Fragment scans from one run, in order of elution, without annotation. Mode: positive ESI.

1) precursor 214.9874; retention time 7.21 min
Mz:149.9394 i:100
Mz:172.9575 i:92
Mz:150.9687 i:63
Mz:178.9697 i:63
Mz:191.9757 i:57
Mz:209.9873 i:57
Mz:119.9809 i:54
Mz:178.9958 i:45
Mz:173.9613 i:43
Mz:117.9594 i:38
Mz:80.9467 i:36
Mz:131.9316 i:36
Mz:149.9826 i:34
Mz:151.9504 i:33
Mz:192.9717 i:30
Mz:132.8934 i:29
Mz:190.9804 i:28
Mz:132.9580 i:26
Mz:173.9857 i:24
Mz:98.9723 i:21
Mz:108.0867 i:21
Mz:202.0298 i:21

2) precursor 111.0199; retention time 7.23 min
Mz:87.0031 i:100
Mz:97.0110 i:39
Mz:98.0100 i:25
Mz:88.0039 i:25
Mz:99.0143 i:20
Mz:107.0259 i:17
Mz:90.0056 i:10
Mz:91.0087 i:10
Mz:96.0063 i:9
Mz:89.0009 i:7
Mz:109.0188 i:7
Mz:100.0126 i:6
Mz:101.9470 i:6
Mz:74.9292 i:5

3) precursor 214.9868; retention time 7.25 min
Mz:173.9581 i:100
Mz:170.9964 i:79
Mz:177.0311 i:72
Mz:202.0984 i:70
Mz:98.9871 i:68
Mz:172.9523 i:68
Mz:150.9764 i:64
Mz:156.0011 i:64
Mz:202.9446 i:57
Mz:173.9783 i:55
Mz:184.0696 i:55
Mz:191.9597 i:53
Mz:131.9267 i:51
Mz:214.9892 i:47
Mz:116.9840 i:45
Mz:197.0310 i:45
Mz:123.0780 i:43
Mz:136.0582 i:43
Mz:159.9573 i:43
Mz:142.9533 i:40
Mz:177.1637 i:38
Mz:192.9851 i:38

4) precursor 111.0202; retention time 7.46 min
Mz:97.0096 i:100
Mz:87.0042 i:98
Mz:99.0110 i:54
Mz:88.0215 i:51
Mz:106.0138 i:46
Mz:88.0015 i:34
Mz:96.0098 i:20
Mz:79.0000 i:20
Mz:100.0272 i:17
Mz:77.9975 i:16
Mz:98.0061 i:12
Mz:109.0213 i:10
Mz:108.8623 i:8
Mz:98.9834 i:7
Mz:99.9535 i:6
Mz:108.1413 i:6

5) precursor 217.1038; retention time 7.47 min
Mz:217.1038 i:100
Mz:174.9590 i:36
Mz:144.9914 i:17
Mz:184.1480 i:17
Mz:209.9952 i:16
Mz:203.0385 i:15
Mz:194.9868 i:15
Mz:181.9276 i:14
Mz:196.9635 i:14
Mz:142.9781 i:13
Mz:151.9789 i:13
Mz:174.9899 i:12
Mz:195.0254 i:12
Mz:177.9136 i:11
Mz:188.0014 i:11
Mz:196.9326 i:11
Mz:79.0214 i:10
Mz:129.0699 i:10
Mz:130.9874 i:10
Mz:151.9320 i:7
Mz:133.9265 i:6
Mz:135.0039 i:6

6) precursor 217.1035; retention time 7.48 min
Mz:217.1036 i:100
Mz:174.9538 i:19
Mz:132.9574 i:12
Mz:144.0882 i:12
Mz:157.0510 i:11
Mz:153.9207 i:10
Mz:179.1016 i:10
Mz:151.9691 i:8
Mz:176.9326 i:8
Mz:214.9850 i:8
Mz:114.9394 i:8
Mz:174.9810 i:8
Mz:95.0863 i:7
Mz:176.9755 i:6
Mz:194.9936 i:6
Mz:193.9934 i:6
Mz:134.9183 i:5

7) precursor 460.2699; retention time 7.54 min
Mz:119.0842 i:100
Mz:460.2737 i:56
Mz:135.0785 i:51
Mz:415.2106 i:50
Mz:416.2097 i:36
Mz:281.1357 i:22
Mz:415.1386 i:11
Mz:203.1435 i:10
Mz:347.0143 i:9
Mz:347.4128 i:9
Mz:386.0684 i:8
Mz:426.1566 i:8
Mz:117.0471 i:8
Mz:282.1472 i:8
Mz:294.8487 i:8
Mz:330.9261 i:8
Mz:335.0394 i:8
Mz:417.1854 i:8
Mz:359.1335 i:7
Mz:117.0713 i:7
Mz:239.0693 i:7
Mz:332.3221 i:7

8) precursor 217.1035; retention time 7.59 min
Mz:217.1041 i:100
Mz:135.9243 i:30
Mz:194.9874 i:15
Mz:132.9567 i:13
Mz:151.9453 i:12
Mz:97.9896 i:11
Mz:140.0000 i:10
Mz:204.9935 i:10
Mz:192.9115 i:10
Mz:206.9162 i:10
Mz:152.0288 i:9
Mz:176.9633 i:9
Mz:128.9856 i:9
Mz:176.9480 i:8
Mz:193.9795 i:8
Mz:202.8796 i:8
Mz:181.1032 i:8
Mz:192.9744 i:8
Mz:212.0047 i:8
Mz:87.9818 i:7
Mz:153.9379 i:7
Mz:175.9138 i:7

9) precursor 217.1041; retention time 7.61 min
Mz:217.1062 i:100
Mz:80.9481 i:28
Mz:139.9994 i:27
Mz:174.9558 i:24
Mz:176.0248 i:20
Mz:116.9889 i:14
Mz:175.0452 i:12
Mz:193.0024 i:12
Mz:156.8937 i:11
Mz:186.1081 i:11
Mz:135.9249 i:9
Mz:191.9907 i:9
Mz:150.9636 i:9
Mz:176.9774 i:9
Mz:206.0616 i:9
Mz:167.9684 i:9
Mz:176.9503 i:9
Mz:133.9275 i:8
Mz:121.0624 i:8
Mz:154.0999 i:8
Mz:158.0115 i:7
Mz:163.9310 i:7

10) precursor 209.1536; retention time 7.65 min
Mz:209.1516 i:100
Mz:125.9847 i:23
Mz:194.1326 i:16
Mz:205.0994 i:11
Mz:198.0026 i:10
Mz:149.0612 i:9
Mz:167.9810 i:9
Mz:176.1532 i:9
Mz:168.9153 i:8
Mz:143.9965 i:8
Mz:150.0660 i:8
Mz:91.0203 i:7
Mz:188.0411 i:7
Mz:171.9103 i:7
Mz:166.0883 i:6
Mz:145.0085 i:6
Mz:158.9750 i:6
Mz:166.1349 i:6
Mz:178.9907 i:5

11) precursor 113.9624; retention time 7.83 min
Mz:113.9634 i:100
Mz:108.0102 i:27
Mz:90.9476 i:23
Mz:111.0375 i:16
Mz:101.0091 i:13
Mz:100.9430 i:12
Mz:111.0158 i:12
Mz:85.9454 i:11
Mz:102.0309 i:11

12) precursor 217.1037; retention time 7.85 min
Mz:217.1048 i:100
Mz:133.9293 i:18
Mz:192.9118 i:15
Mz:174.9710 i:12
Mz:194.0928 i:12
Mz:184.9822 i:11
Mz:152.9734 i:11
Mz:176.0634 i:11
Mz:175.9792 i:10
Mz:133.9669 i:9
Mz:135.9266 i:8
Mz:136.9857 i:8
Mz:165.9785 i:8
Mz:146.0031 i:8
Mz:83.0229 i:7
Mz:98.9861 i:7
Mz:134.9277 i:7
Mz:145.0028 i:6
Mz:147.1222 i:6

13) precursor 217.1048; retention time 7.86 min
Mz:217.1040 i:100
Mz:194.9823 i:23
Mz:193.0031 i:23
Mz:135.9299 i:21
Mz:133.9278 i:18
Mz:151.9401 i:15
Mz:192.9678 i:13
Mz:159.9965 i:11
Mz:174.8995 i:11
Mz:174.9553 i:10
Mz:117.0735 i:10
Mz:140.9867 i:10
Mz:156.8887 i:9
Mz:116.9832 i:9
Mz:134.9632 i:9
Mz:135.9652 i:9
Mz:190.0161 i:9
Mz:211.8628 i:9
Mz:130.9765 i:8
Mz:200.9821 i:8
Mz:189.0425 i:8
Mz:183.1469 i:7

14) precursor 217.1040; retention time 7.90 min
Mz:217.1040 i:100
Mz:205.0914 i:14
Mz:150.9747 i:12
Mz:192.9949 i:11
Mz:184.0196 i:10
Mz:174.9586 i:9
Mz:210.9234 i:8
Mz:186.9302 i:8
Mz:84.9598 i:8
Mz:135.9234 i:7
Mz:188.9988 i:7
Mz:151.9547 i:7
Mz:158.0156 i:7
Mz:199.2083 i:7
Mz:164.9988 i:6
Mz:193.0377 i:6
Mz:199.9834 i:6
Mz:205.1196 i:6
Mz:133.9333 i:6
Mz:151.9355 i:6
Mz:83.0255 i:6
Mz:139.9999 i:6

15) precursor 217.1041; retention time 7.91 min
Mz:217.1036 i:100
Mz:170.9805 i:16
Mz:133.9245 i:13
Mz:131.9725 i:13
Mz:174.9687 i:13
Mz:193.0021 i:11
Mz:130.9995 i:10
Mz:175.9576 i:10
Mz:179.0040 i:10
Mz:116.9973 i:9
Mz:186.0302 i:9
Mz:85.9493 i:9
Mz:182.1116 i:9
Mz:115.9654 i:8
Mz:135.0023 i:8
Mz:140.9909 i:8
Mz:188.0162 i:8
Mz:153.0338 i:8
Mz:94.9416 i:7
Mz:176.9472 i:7
Mz:211.9893 i:7
Mz:176.9785 i:7

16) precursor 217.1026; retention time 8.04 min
Mz:217.1046 i:100
Mz:133.9305 i:16
Mz:210.9219 i:13
Mz:154.9819 i:10
Mz:203.9874 i:10
Mz:194.9603 i:9
Mz:159.0081 i:9
Mz:117.9793 i:8
Mz:176.9734 i:8
Mz:193.0273 i:8
Mz:187.0386 i:8
Mz:133.9657 i:7
Mz:158.0153 i:7
Mz:192.9579 i:7
Mz:146.9735 i:6
Mz:163.0226 i:6
Mz:174.9017 i:6
Mz:135.9258 i:6
Mz:142.9977 i:6
Mz:165.0056 i:6
Mz:95.0819 i:5
Mz:161.1109 i:5

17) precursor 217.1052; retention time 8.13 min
Mz:217.1039 i:100
Mz:174.9632 i:20
Mz:192.9948 i:14
Mz:133.9290 i:14
Mz:174.9822 i:14
Mz:181.0272 i:10
Mz:140.9985 i:9
Mz:192.9181 i:9
Mz:150.9772 i:8
Mz:169.9519 i:8
Mz:189.1137 i:8
Mz:195.0038 i:8
Mz:210.9943 i:8
Mz:98.0162 i:8
Mz:143.9954 i:8
Mz:188.0267 i:7
Mz:143.9620 i:7
Mz:158.0114 i:7
Mz:184.0934 i:7
Mz:192.9745 i:7
Mz:154.0777 i:7
Mz:176.9446 i:7

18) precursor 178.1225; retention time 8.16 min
Mz:178.1197 i:100
Mz:159.9055 i:12
Mz:159.0040 i:11
Mz:135.9259 i:10
Mz:123.0131 i:9
Mz:155.0259 i:8
Mz:149.0124 i:7
Mz:97.9892 i:7
Mz:119.0483 i:7
Mz:159.9719 i:7
Mz:159.0479 i:6
Mz:120.0526 i:6
Mz:98.9755 i:4
Mz:150.0388 i:3

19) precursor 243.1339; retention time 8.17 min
Mz:243.1355 i:100
Mz:181.0792 i:13
Mz:200.9757 i:11
Mz:213.0013 i:11
Mz:100.9733 i:10
Mz:115.0294 i:9
Mz:169.9330 i:9
Mz:216.1290 i:8
Mz:220.9854 i:8
Mz:176.9007 i:8
Mz:130.9790 i:7
Mz:218.9744 i:7
Mz:219.9181 i:7
Mz:116.9704 i:7
Mz:157.8923 i:7
Mz:177.9565 i:6
Mz:202.8955 i:6
Mz:231.8999 i:6
Mz:203.9796 i:6
Mz:223.8631 i:6
Mz:198.0026 i:5
Mz:179.9705 i:5

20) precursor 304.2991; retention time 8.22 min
Mz:304.3022 i:100
Mz:212.2350 i:22
Mz:279.9370 i:16
Mz:280.8965 i:15
Mz:243.1889 i:14
Mz:81.0680 i:11
Mz:258.2778 i:11
Mz:302.3113 i:11
Mz:179.9173 i:10
Mz:141.0677 i:10
Mz:155.0006 i:10
Mz:91.0493 i:9
Mz:99.9872 i:9
Mz:215.0121 i:9
Mz:230.0512 i:9
Mz:235.9198 i:9
Mz:267.0507 i:9
Mz:280.9320 i:9
Mz:201.8659 i:8
Mz:270.9177 i:8
Mz:263.0439 i:8
Mz:201.0676 i:8

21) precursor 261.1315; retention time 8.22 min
Mz:261.1305 i:100
Mz:159.0102 i:25
Mz:177.0108 i:22
Mz:174.9034 i:19
Mz:134.0055 i:18
Mz:223.9299 i:17
Mz:109.0992 i:15
Mz:195.9504 i:15
Mz:159.1768 i:15
Mz:185.1187 i:14
Mz:135.0017 i:13
Mz:144.9853 i:13
Mz:172.9464 i:13
Mz:123.0561 i:12
Mz:178.9434 i:12
Mz:140.0042 i:11
Mz:164.9859 i:10
Mz:199.0695 i:10
Mz:180.8679 i:8
Mz:187.9761 i:8
Mz:200.9803 i:5

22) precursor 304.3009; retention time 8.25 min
Mz:91.0522 i:100
Mz:227.8990 i:71
Mz:263.9901 i:71
Mz:259.0132 i:69
Mz:258.9886 i:67
Mz:233.9706 i:65
Mz:248.0244 i:65
Mz:160.9106 i:61
Mz:172.9127 i:57
Mz:135.0087 i:53
Mz:246.0027 i:53
Mz:287.1614 i:53
Mz:156.9706 i:51
Mz:212.2401 i:51
Mz:258.2614 i:51
Mz:297.9729 i:51
Mz:79.0193 i:47
Mz:275.9608 i:47
Mz:162.9019 i:43
Mz:245.0695 i:43
Mz:284.2783 i:43
Mz:192.9437 i:31

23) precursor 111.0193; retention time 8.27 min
Mz:97.0099 i:100
Mz:87.0037 i:65
Mz:88.0035 i:47
Mz:96.0089 i:46
Mz:77.9962 i:44
Mz:99.0136 i:35
Mz:106.0149 i:21
Mz:109.0182 i:17
Mz:100.0127 i:14
Mz:98.0042 i:13
Mz:83.9986 i:11
Mz:78.9970 i:11
Mz:85.0084 i:10
Mz:100.0334 i:9
Mz:107.0120 i:9
Mz:101.9451 i:8
Mz:108.0189 i:8
Mz:89.9561 i:3
Mz:108.8591 i:3
Mz:99.9453 i:3

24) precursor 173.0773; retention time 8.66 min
Mz:173.0775 i:100
Mz:131.9299 i:32
Mz:133.9270 i:24
Mz:165.0085 i:18
Mz:115.9984 i:16
Mz:131.0288 i:14
Mz:139.0175 i:11
Mz:81.0677 i:10
Mz:134.9561 i:10
Mz:144.9531 i:10
Mz:155.9799 i:10
Mz:132.8626 i:9
Mz:132.9144 i:9
Mz:132.9560 i:9
Mz:167.9686 i:9
Mz:142.9743 i:9
Mz:151.9778 i:9
Mz:153.9592 i:8
Mz:159.9490 i:8
Mz:113.9588 i:8
Mz:131.9886 i:8
Mz:149.9407 i:8

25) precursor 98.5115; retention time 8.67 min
Mz:96.0088 i:100
Mz:87.0026 i:51
Mz:97.0086 i:27
Mz:88.0028 i:25
Mz:79.0161 i:14

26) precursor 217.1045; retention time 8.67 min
Mz:217.1032 i:100
Mz:80.9478 i:23
Mz:151.9390 i:18
Mz:140.9975 i:12
Mz:210.8828 i:12
Mz:121.9907 i:10
Mz:174.9584 i:10
Mz:206.0197 i:10
Mz:192.9109 i:9
Mz:159.0022 i:8
Mz:98.9725 i:8
Mz:135.9245 i:8
Mz:175.9547 i:8
Mz:192.9805 i:8
Mz:115.9688 i:7
Mz:101.9430 i:7
Mz:133.9229 i:6
Mz:134.9589 i:6
Mz:156.8867 i:6
Mz:165.0033 i:6
Mz:170.9990 i:6
Mz:194.9811 i:6

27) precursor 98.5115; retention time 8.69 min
Mz:97.0090 i:100
Mz:88.0034 i:51
Mz:87.0050 i:40
Mz:96.0088 i:37

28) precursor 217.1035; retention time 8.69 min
Mz:217.1036 i:100
Mz:133.9272 i:27
Mz:151.9380 i:12
Mz:174.9549 i:11
Mz:135.9225 i:10
Mz:132.9581 i:10
Mz:175.9485 i:9
Mz:81.0285 i:9
Mz:213.0191 i:9
Mz:133.9637 i:8
Mz:140.9938 i:8
Mz:192.9880 i:7
Mz:150.9813 i:7
Mz:208.1248 i:7
Mz:170.9818 i:6
Mz:131.9623 i:5
Mz:210.9868 i:5
Mz:141.9820 i:5
Mz:174.1895 i:5
Mz:133.9056 i:5
Mz:146.9034 i:5
Mz:176.9496 i:5

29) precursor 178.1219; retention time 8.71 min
Mz:178.1205 i:100
Mz:119.0465 i:18
Mz:159.0076 i:16
Mz:155.9305 i:12
Mz:137.9179 i:9
Mz:141.9910 i:9
Mz:97.9933 i:9
Mz:142.9523 i:8
Mz:139.0546 i:8
Mz:157.0435 i:7
Mz:161.0836 i:7
Mz:153.9383 i:6
Mz:160.0881 i:6
Mz:91.0554 i:5
Mz:128.9850 i:5
Mz:132.9568 i:5
Mz:155.9742 i:5
Mz:170.9791 i:5
Mz:137.9639 i:3

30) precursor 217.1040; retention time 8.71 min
Mz:217.1051 i:100
Mz:133.9286 i:18
Mz:153.0407 i:12
Mz:192.9702 i:12
Mz:115.9668 i:9
Mz:158.0150 i:9
Mz:160.9945 i:9
Mz:151.9858 i:8
Mz:157.1384 i:8
Mz:210.9273 i:8
Mz:80.9496 i:8
Mz:130.0301 i:8
Mz:203.1006 i:8
Mz:133.9718 i:8
Mz:149.0160 i:8
Mz:187.0524 i:8
Mz:191.9601 i:8
Mz:194.9342 i:8
Mz:207.9756 i:7
Mz:175.8978 i:7
Mz:134.9616 i:6
Mz:174.9599 i:6

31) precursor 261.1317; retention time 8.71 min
Mz:261.1295 i:100
Mz:255.9089 i:9
Mz:164.9800 i:8
Mz:139.8881 i:7
Mz:206.8865 i:7
Mz:184.1702 i:7
Mz:190.9566 i:7
Mz:83.0465 i:6
Mz:132.9541 i:6
Mz:139.9679 i:5
Mz:228.8795 i:5
Mz:245.1593 i:5
Mz:164.1066 i:5
Mz:216.8716 i:5
Mz:238.0313 i:5
Mz:218.1453 i:5
Mz:242.0282 i:5
Mz:243.8715 i:3

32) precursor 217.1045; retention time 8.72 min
Mz:217.1069 i:100
Mz:133.9282 i:27
Mz:192.9781 i:12
Mz:169.9891 i:10
Mz:212.9119 i:10
Mz:156.8922 i:9
Mz:174.9040 i:9
Mz:151.9795 i:8
Mz:147.0782 i:8
Mz:176.9743 i:8
Mz:169.9423 i:7
Mz:176.0188 i:7
Mz:127.0696 i:6
Mz:156.9819 i:6
Mz:174.9473 i:6
Mz:174.9870 i:6
Mz:175.8981 i:5
Mz:176.9520 i:5
Mz:171.9836 i:5
Mz:146.0003 i:4
Mz:202.8937 i:4
Mz:152.9480 i:4

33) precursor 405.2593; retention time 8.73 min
Mz:405.2595 i:100
Mz:381.9248 i:11
Mz:353.3841 i:9
Mz:309.1957 i:8
Mz:324.8090 i:8
Mz:353.6986 i:7
Mz:371.4120 i:7
Mz:370.7474 i:7
Mz:403.7537 i:7
Mz:165.0229 i:6
Mz:360.9541 i:6
Mz:365.1245 i:6
Mz:256.8072 i:6
Mz:145.0544 i:6
Mz:213.0274 i:6
Mz:269.0007 i:6
Mz:341.9692 i:6
Mz:364.9808 i:6
Mz:399.8947 i:6
Mz:152.9335 i:5
Mz:283.2600 i:5
Mz:288.9436 i:5

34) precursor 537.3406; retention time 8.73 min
Mz:537.3400 i:100
Mz:186.0817 i:7
Mz:138.9717 i:6
Mz:331.8076 i:5
Mz:479.8995 i:5
Mz:506.3245 i:5
Mz:389.4551 i:4
Mz:466.2658 i:4
Mz:388.8056 i:4
Mz:222.9235 i:4
Mz:330.7868 i:4
Mz:439.9300 i:4
Mz:351.8837 i:4
Mz:383.9581 i:4
Mz:518.3697 i:4
Mz:534.3853 i:4
Mz:308.9805 i:4
Mz:457.7865 i:4
Mz:154.9406 i:4
Mz:362.8663 i:4
Mz:322.9094 i:3
Mz:357.1510 i:3

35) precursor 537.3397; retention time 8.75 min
Mz:537.3412 i:100
Mz:397.2998 i:20
Mz:321.9692 i:16
Mz:424.9430 i:13
Mz:232.7876 i:13
Mz:354.8360 i:12
Mz:441.5125 i:12
Mz:240.8251 i:12
Mz:304.8730 i:11
Mz:287.0483 i:10
Mz:522.1412 i:10
Mz:204.1772 i:10
Mz:398.7383 i:10
Mz:484.4681 i:10
Mz:476.4072 i:10
Mz:339.2116 i:9
Mz:454.9487 i:9
Mz:101.0041 i:9
Mz:145.0228 i:9
Mz:202.0320 i:9
Mz:444.8586 i:9
Mz:464.9813 i:9

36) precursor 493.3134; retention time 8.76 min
Mz:418.9826 i:100
Mz:288.1408 i:69
Mz:314.9097 i:57
Mz:247.1016 i:56
Mz:454.4150 i:54
Mz:303.8939 i:52
Mz:327.8949 i:51
Mz:425.9084 i:51
Mz:483.0099 i:49
Mz:436.7650 i:48
Mz:447.1904 i:48
Mz:419.2452 i:46
Mz:444.7597 i:46
Mz:181.0566 i:44
Mz:307.0063 i:44
Mz:357.1521 i:44
Mz:369.2285 i:44
Mz:402.0320 i:44
Mz:418.1281 i:44
Mz:450.5192 i:44
Mz:462.9497 i:44
Mz:150.9964 i:43

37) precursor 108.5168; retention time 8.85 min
Mz:96.0084 i:100
Mz:95.0100 i:90
Mz:107.0141 i:90

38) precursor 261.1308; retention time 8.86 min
Mz:261.1310 i:100
Mz:95.0855 i:25
Mz:162.8035 i:15
Mz:222.9903 i:14
Mz:241.2722 i:12
Mz:215.0119 i:12
Mz:166.9745 i:11
Mz:236.8471 i:11
Mz:242.9161 i:11
Mz:140.9980 i:11
Mz:168.9652 i:10
Mz:238.0007 i:8
Mz:139.9869 i:8
Mz:178.9104 i:8
Mz:213.8785 i:7
Mz:214.9784 i:5

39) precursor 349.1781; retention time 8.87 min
Mz:349.1758 i:100
Mz:320.1417 i:15
Mz:321.2679 i:13
Mz:332.3000 i:12
Mz:240.2400 i:12
Mz:270.8935 i:11
Mz:286.8836 i:11
Mz:347.1278 i:11
Mz:134.9982 i:11
Mz:83.0201 i:10
Mz:202.9771 i:9
Mz:313.9201 i:9
Mz:330.3196 i:9
Mz:199.9092 i:9
Mz:325.9521 i:9
Mz:186.9769 i:8
Mz:301.8372 i:8
Mz:154.0160 i:8
Mz:235.9569 i:8
Mz:302.0256 i:8
Mz:328.9751 i:8
Mz:260.9559 i:7

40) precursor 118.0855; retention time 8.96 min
Mz:118.0845 i:100
Mz:116.0375 i:6
Mz:98.0209 i:5
Mz:94.9441 i:5
Mz:76.9266 i:4

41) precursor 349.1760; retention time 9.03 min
Mz:349.1773 i:100
Mz:140.8972 i:15
Mz:271.0780 i:13
Mz:306.7003 i:11
Mz:289.9754 i:10
Mz:195.1116 i:9
Mz:79.0218 i:8
Mz:145.1001 i:8
Mz:248.9183 i:8
Mz:263.0847 i:8
Mz:139.8867 i:8
Mz:288.1976 i:8
Mz:195.9961 i:7
Mz:331.0226 i:7
Mz:282.8425 i:7
Mz:287.0830 i:7
Mz:292.9807 i:7
Mz:320.2136 i:7
Mz:333.9092 i:7
Mz:347.2520 i:7
Mz:183.8996 i:7
Mz:133.9734 i:6

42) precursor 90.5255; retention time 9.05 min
Mz:87.0038 i:100
Mz:88.0034 i:33
Mz:88.0237 i:29
Mz:77.9984 i:14
Mz:79.0169 i:13
Mz:79.9976 i:13
Mz:78.9966 i:11
Mz:89.0024 i:10

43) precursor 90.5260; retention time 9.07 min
Mz:87.0033 i:100
Mz:79.0168 i:71
Mz:88.0228 i:57
Mz:88.0050 i:41
Mz:78.9995 i:16
Mz:77.9926 i:13
Mz:89.0036 i:8

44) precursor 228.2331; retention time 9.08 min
Mz:228.2323 i:100
Mz:115.9633 i:11
Mz:84.9574 i:7
Mz:98.9764 i:5
Mz:90.9744 i:5
Mz:149.0170 i:5
Mz:186.9898 i:5
Mz:174.9111 i:5
Mz:109.9749 i:4
Mz:96.1304 i:4
Mz:159.0144 i:4
Mz:102.9754 i:4
Mz:162.9889 i:4
Mz:189.8794 i:4
Mz:101.9843 i:4
Mz:125.9894 i:4
Mz:145.0986 i:3
Mz:145.9539 i:3
Mz:83.0239 i:3
Mz:144.9794 i:3
Mz:158.0136 i:3
Mz:169.0846 i:3

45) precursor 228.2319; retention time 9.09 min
Mz:228.2334 i:100
Mz:143.9959 i:17
Mz:209.9899 i:11
Mz:139.9984 i:10
Mz:84.9598 i:9
Mz:99.9754 i:9
Mz:205.0070 i:8
Mz:98.9815 i:8
Mz:205.0453 i:8
Mz:116.9843 i:8
Mz:215.0121 i:8
Mz:128.0000 i:7
Mz:132.9580 i:7
Mz:165.9657 i:7
Mz:158.1311 i:7
Mz:102.0913 i:7
Mz:144.9584 i:7
Mz:115.9613 i:6
Mz:119.9785 i:6
Mz:130.9593 i:6
Mz:187.9866 i:5
Mz:147.9517 i:5

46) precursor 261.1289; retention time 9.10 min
Mz:261.1328 i:100
Mz:190.9804 i:11
Mz:218.1888 i:8
Mz:217.0754 i:8
Mz:244.1142 i:8
Mz:194.8884 i:7
Mz:95.0178 i:7
Mz:176.9650 i:7
Mz:233.9004 i:7
Mz:218.8694 i:6
Mz:238.8793 i:6
Mz:206.9292 i:6
Mz:196.8578 i:5
Mz:243.1574 i:5
Mz:245.0659 i:5
Mz:201.9388 i:4

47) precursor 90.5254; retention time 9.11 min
Mz:87.0029 i:100
Mz:88.0019 i:22
Mz:79.0181 i:14
Mz:88.0245 i:14
Mz:77.9980 i:11
Mz:78.9957 i:11
Mz:88.9987 i:5

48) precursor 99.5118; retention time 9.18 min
Mz:96.0074 i:100
Mz:88.0052 i:59
Mz:87.0016 i:55
Mz:89.0011 i:38
Mz:97.0106 i:38
Mz:87.0937 i:36
Mz:97.0242 i:28
Mz:89.9659 i:27
Mz:78.9983 i:24
Mz:83.9931 i:18

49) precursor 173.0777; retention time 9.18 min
Mz:173.0777 i:100
Mz:131.9285 i:27
Mz:163.9755 i:18
Mz:116.9691 i:17
Mz:130.9301 i:13
Mz:153.9617 i:13
Mz:154.9951 i:11
Mz:114.9439 i:11
Mz:132.0027 i:10
Mz:154.9719 i:9
Mz:113.9579 i:9
Mz:149.9432 i:8
Mz:108.9127 i:8
Mz:133.0775 i:8
Mz:125.9604 i:7
Mz:89.9401 i:7
Mz:117.9727 i:6
Mz:133.9280 i:6
Mz:149.9624 i:6
Mz:151.9341 i:6
Mz:153.9225 i:6
Mz:149.1837 i:4

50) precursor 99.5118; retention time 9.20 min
Mz:97.0077 i:100
Mz:88.0068 i:85
Mz:87.0041 i:60
Mz:96.0084 i:37
Mz:83.9950 i:35
Mz:78.9984 i:23
Mz:97.0287 i:21
Mz:77.9977 i:12

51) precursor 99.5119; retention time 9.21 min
Mz:87.0046 i:100
Mz:96.0093 i:58
Mz:97.0086 i:52
Mz:88.0054 i:40
Mz:98.0021 i:34
Mz:84.0120 i:13

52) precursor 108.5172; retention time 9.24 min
Mz:98.0189 i:100
Mz:107.0155 i:40
Mz:87.0041 i:39
Mz:96.0107 i:33

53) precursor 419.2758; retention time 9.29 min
Mz:419.2786 i:100
Mz:331.2190 i:16
Mz:180.9799 i:12
Mz:356.9549 i:12
Mz:399.4153 i:12
Mz:234.9343 i:10
Mz:313.2039 i:10
Mz:307.9180 i:10
Mz:213.0574 i:9
Mz:378.9399 i:9
Mz:230.9539 i:9
Mz:170.9960 i:8
Mz:293.1331 i:8
Mz:308.9187 i:8
Mz:377.1978 i:8
Mz:407.6624 i:8
Mz:283.8258 i:8
Mz:352.8651 i:8
Mz:185.8871 i:7
Mz:206.9298 i:7
Mz:226.9932 i:7
Mz:386.9215 i:7

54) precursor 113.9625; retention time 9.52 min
Mz:113.9632 i:100
Mz:90.0038 i:41
Mz:109.0105 i:39
Mz:99.0030 i:36
Mz:85.9974 i:26
Mz:81.9948 i:21
Mz:93.0007 i:20
Mz:75.9459 i:17
Mz:92.0638 i:17
Mz:102.0078 i:15
Mz:103.0050 i:15
Mz:97.9916 i:12

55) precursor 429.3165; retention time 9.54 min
Mz:429.3222 i:100
Mz:311.2940 i:16
Mz:427.2889 i:14
Mz:183.0355 i:12
Mz:80.9467 i:12
Mz:184.0683 i:10
Mz:363.0444 i:10
Mz:322.8122 i:10
Mz:374.0413 i:9
Mz:385.2301 i:9
Mz:234.9285 i:9
Mz:304.9322 i:9
Mz:82.9439 i:8
Mz:319.3442 i:8
Mz:315.8014 i:8
Mz:341.1356 i:8
Mz:401.8335 i:7
Mz:200.9214 i:7
Mz:319.9404 i:7
Mz:370.7745 i:7
Mz:390.1950 i:7
Mz:115.0720 i:7

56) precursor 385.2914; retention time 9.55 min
Mz:385.2955 i:100
Mz:219.9629 i:19
Mz:271.9504 i:17
Mz:255.9669 i:14
Mz:369.0171 i:12
Mz:328.0822 i:12
Mz:295.1782 i:12
Mz:272.1645 i:11
Mz:281.7741 i:11
Mz:205.0028 i:11
Mz:247.0293 i:10
Mz:306.9254 i:10
Mz:360.9427 i:10
Mz:80.9462 i:9
Mz:86.0952 i:9
Mz:140.9974 i:9
Mz:244.9098 i:9
Mz:326.9119 i:9
Mz:179.1096 i:9
Mz:132.9870 i:9
Mz:246.9480 i:9
Mz:343.9266 i:9

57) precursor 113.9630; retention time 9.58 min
Mz:113.9629 i:100
Mz:100.9406 i:92
Mz:102.0072 i:92
Mz:99.0050 i:68
Mz:99.9974 i:47
Mz:110.9360 i:36
Mz:90.9474 i:35
Mz:94.9988 i:34
Mz:89.9982 i:31
Mz:94.9028 i:30
Mz:110.9835 i:23

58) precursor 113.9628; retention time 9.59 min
Mz:113.9638 i:100
Mz:99.0055 i:29
Mz:90.9466 i:27
Mz:100.9442 i:26
Mz:111.9912 i:16
Mz:89.9993 i:16
Mz:101.9548 i:14
Mz:103.9479 i:13
Mz:101.9823 i:10
Mz:90.9305 i:8

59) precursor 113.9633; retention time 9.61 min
Mz:113.9629 i:100
Mz:90.9465 i:35
Mz:90.0004 i:31
Mz:110.0132 i:11
Mz:95.0101 i:11
Mz:100.0055 i:9
Mz:93.9544 i:5

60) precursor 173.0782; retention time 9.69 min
Mz:173.0777 i:100
Mz:131.9305 i:20
Mz:151.9383 i:16
Mz:149.9407 i:13
Mz:130.0577 i:9
Mz:158.9367 i:9
Mz:125.9637 i:8
Mz:140.9401 i:8
Mz:130.9331 i:8
Mz:131.9752 i:8
Mz:137.1335 i:6
Mz:154.9669 i:6
Mz:121.0079 i:6
Mz:131.9526 i:6

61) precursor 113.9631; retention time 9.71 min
Mz:113.9648 i:100
Mz:90.9482 i:70
Mz:111.0153 i:61
Mz:91.0006 i:52
Mz:99.0096 i:48
Mz:90.0018 i:35
Mz:108.0102 i:34
Mz:93.9566 i:27
Mz:100.9431 i:27
Mz:108.9562 i:21

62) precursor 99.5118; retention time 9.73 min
Mz:88.0040 i:100
Mz:97.0091 i:55
Mz:87.0052 i:35
Mz:89.0129 i:19
Mz:82.0634 i:15
Mz:82.9960 i:14
Mz:98.0052 i:11

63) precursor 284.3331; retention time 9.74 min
Mz:284.3306 i:100
Mz:263.8889 i:21
Mz:218.8700 i:13
Mz:261.8913 i:11
Mz:175.9481 i:10
Mz:228.8920 i:10
Mz:204.9733 i:10
Mz:267.8949 i:10
Mz:264.8685 i:9
Mz:237.9561 i:9
Mz:97.9692 i:8
Mz:217.0834 i:8
Mz:268.1062 i:8
Mz:268.2623 i:8
Mz:256.8990 i:7
Mz:259.8794 i:7
Mz:247.0403 i:6
Mz:256.0285 i:6
Mz:199.9941 i:5
Mz:230.8613 i:4

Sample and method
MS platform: maXis
Preparation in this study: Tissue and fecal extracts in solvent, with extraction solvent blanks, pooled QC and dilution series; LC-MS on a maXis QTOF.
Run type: pooled QC
Study: CalTech murine model autism study
MassIVE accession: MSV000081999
